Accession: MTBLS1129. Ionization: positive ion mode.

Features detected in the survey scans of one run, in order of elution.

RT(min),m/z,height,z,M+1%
3.20,606.572,3.3e3,-,-
3.20,606.320,3.0e3,2,81
3.20,837.999,4.3e3,-,-
3.20,837.798,3.8e3,-,-
3.20,838.198,3.8e3,-,-
3.20,838.400,2.9e3,-,-
3.20,658.879,2.7e3,-,-
3.21,256.954,2.8e3,-,-
3.21,298.040,2.8e3,-,-
3.22,503.788,3.2e3,2,33
3.22,503.535,2.7e3,2,84
3.22,271.117,6.1e3,-,-
3.23,118.122,6.4e3,-,-
3.23,298.043,3.0e3,-,-
3.24,576.322,7.7e3,2,40
3.24,576.070,6.2e3,2,87
3.24,791.424,3.4e3,2,54
3.25,645.594,5.3e3,2,47
3.25,645.346,4.1e3,2,100
3.26,633.341,7.3e3,2,53
3.26,231.907,5.2e3,-,-
3.26,450.040,3.0e3,-,-
3.26,622.348,1.7e4,2,61
3.26,695.960,9.8e3,-,-
3.26,695.759,8.4e3,-,-
3.26,633.335,7.2e3,2,54
3.26,696.162,6.6e3,-,-
3.26,641.322,6.4e3,2,61
3.26,427.885,5.4e3,3,72
3.26,695.556,4.9e3,1,34
3.26,579.971,4.5e3,3,78
3.26,339.047,4.5e3,-,-
3.26,696.364,3.9e3,-,-
3.26,869.698,3.1e3,-,-
3.27,869.443,2.7e3,2,82
3.27,259.203,1.1e4,1,15
3.27,718.029,8.3e3,3,126
3.28,553.529,4.6e3,2,70
3.28,282.903,3.5e3,-,-
3.28,256.954,2.8e3,-,-
3.29,199.188,3.6e3,-,-
3.29,279.219,3.5e3,-,-
3.29,129.979,2.7e3,-,-
3.30,239.966,9.2e3,-,-
3.30,203.063,7.8e3,-,-
3.30,257.975,6.5e3,-,-
3.30,553.780,4.4e3,2,41
3.30,256.168,3.2e3,-,-
3.30,631.339,4.2e3,-,-
3.30,315.076,4.2e3,-,-
3.31,471.943,2.8e3,3,91
3.31,257.979,6.6e3,-,-
3.31,741.709,6.0e3,3,113
3.31,736.383,2.9e3,2,77
3.32,557.307,3.3e3,3,79
3.32,285.131,1.8e4,1,13
3.32,666.857,3.4e3,2,76
3.32,634.992,2.7e3,3,125
3.33,185.114,2.1e4,-,-
3.33,766.781,5.3e3,-,-
3.33,369.145,3.5e3,-,-
3.33,830.841,3.0e3,-,-
3.33,846.068,1.8e4,-,-
3.33,845.967,1.7e4,-,-
3.33,769.519,1.2e4,-,-
3.33,846.269,1.2e4,-,-
3.33,940.184,6.7e3,-,-
3.33,846.468,5.8e3,-,-
3.33,247.083,5.8e3,-,-
3.33,651.288,4.8e3,-,-
3.33,830.596,4.3e3,-,-
3.33,756.026,4.0e3,-,-
3.33,705.646,3.3e3,-,-
3.33,743.393,3.0e3,3,97
3.33,781.414,2.9e3,3,95
3.33,846.570,2.8e3,-,-
3.33,906.824,2.8e3,-,-
3.34,846.168,1.5e4,-,-
3.34,650.976,1.3e4,-,-
3.34,651.132,1.1e4,-,-
3.34,939.850,1.1e4,-,-
3.34,705.475,1.1e4,-,-
3.34,939.740,7.5e3,3,123
3.34,939.630,5.5e3,3,202
3.34,600.303,4.2e3,-,-
3.34,907.226,3.7e3,-,-
3.34,830.677,3.6e3,-,-
3.34,755.860,3.5e3,3,98
3.34,712.229,3.1e3,-,-
3.34,756.361,2.7e3,-,-
3.34,600.296,4.6e3,-,-
3.34,611.977,3.9e3,3,107
3.34,905.920,3.4e3,-,-
3.34,282.903,3.1e3,-,-
3.34,849.758,2.8e3,-,-
3.35,715.511,2.9e3,-,-
3.35,858.611,2.8e3,-,-
3.35,772.604,2.8e3,-,-
3.35,895.623,9.8e3,-,-
3.35,895.823,9.1e3,-,-
3.35,895.425,7.7e3,-,-
3.35,896.026,6.6e3,-,-
3.35,705.561,5.4e3,-,-
3.35,746.188,3.3e3,1,50
3.35,895.222,3.3e3,-,-
3.35,996.507,2.9e3,-,-
3.36,240.150,1.5e4,-,-
3.36,746.523,9.9e3,3,69
3.36,746.354,7.5e3,3,123
3.36,832.597,5.2e3,1,30
3.36,896.222,4.3e3,-,-
3.36,832.996,4.0e3,-,-
3.36,833.199,3.7e3,-,-
3.36,738.387,3.7e3,-,-
3.36,693.998,3.2e3,2,77
3.36,738.141,3.0e3,2,80
3.36,240.146,1.5e4,-,-
3.36,536.280,1.3e4,2,65
3.36,832.803,4.7e3,-,-
3.36,878.005,4.2e3,-,-
3.36,703.269,4.0e3,-,-
3.36,877.397,4.0e3,1,48
3.36,731.333,3.3e3,3,112
3.36,690.621,3.2e3,3,106
3.36,703.938,2.9e3,-,-
3.37,870.211,1.9e4,-,-
3.37,725.179,1.8e4,-,-
3.37,869.810,1.8e4,1,22
3.37,725.012,1.4e4,3,114
3.37,870.415,1.4e4,-,-
3.37,725.511,1.1e4,-,-
3.37,869.609,9.6e3,1,88
3.37,724.844,6.9e3,1,50
3.37,877.598,5.8e3,-,-
3.37,877.805,5.1e3,-,-
3.37,942.398,4.5e3,2,90
3.37,731.503,4.1e3,2,47
3.37,594.549,3.5e3,-,-
3.37,694.337,3.3e3,-,-
3.37,282.907,3.2e3,-,-
3.37,641.251,2.9e3,3,76
3.38,257.135,3.1e3,-,-
3.38,341.132,2.9e3,-,-
3.39,556.781,5.1e3,-,-
3.39,556.530,4.0e3,2,92
3.39,741.703,3.2e3,3,111
3.39,726.911,3.2e3,2,50
3.40,656.157,3.4e3,-,-
3.40,809.917,2.7e3,2,80
3.41,881.225,1.5e4,-,-
3.41,656.352,3.2e3,-,-
3.41,819.442,2.9e3,2,90
3.41,991.440,2.0e4,-,-
3.41,991.567,1.2e4,-,-
3.41,991.694,5.6e3,-,-
3.41,655.343,4.1e3,-,-
3.41,584.351,4.0e3,3,101
3.42,933.060,2.1e4,-,-
3.42,881.394,9.0e3,-,-
3.42,881.504,5.8e3,-,-
3.42,654.344,2.7e3,-,-
3.43,203.063,8.8e3,-,-
3.43,881.449,6.8e3,-,-
3.44,842.601,2.0e4,1,7
3.44,842.801,1.7e4,-,-
3.44,843.002,1.1e4,-,-
3.44,843.202,6.9e3,-,-
3.44,842.198,6.7e3,-,-
3.44,805.589,5.4e3,-,-
3.44,805.189,5.4e3,-,-
3.44,805.386,5.3e3,-,-
3.44,805.790,4.4e3,-,-
3.44,850.190,3.7e3,-,-
3.44,850.392,3.7e3,-,-
3.44,708.661,3.6e3,-,-
3.44,842.400,1.6e4,1,21
3.44,849.998,4.0e3,-,-
3.44,873.950,2.7e3,2,104
3.45,637.868,5.1e3,-,-
3.46,615.701,3.3e3,-,-
3.46,274.968,3.2e3,-,-
3.47,835.154,9.7e3,-,-
3.47,257.975,5.9e3,-,-
3.47,904.665,5.1e3,-,-
3.47,678.690,5.0e3,-,-
3.47,986.633,3.7e3,-,-
3.47,775.860,3.4e3,-,-
3.48,775.428,1.5e4,-,-
3.48,835.000,1.3e4,-,-
3.48,775.571,1.0e4,-,-
3.48,723.935,9.4e3,-,-
3.48,904.498,7.4e3,-,-
3.48,775.716,7.3e3,-,-
3.48,229.139,4.7e3,-,-
3.48,563.117,3.7e3,-,-
3.48,563.317,3.3e3,-,-
3.48,562.920,3.1e3,-,-
3.48,755.866,2.9e3,-,-
3.48,723.869,1.2e4,-,-
3.48,724.002,7.0e3,-,-
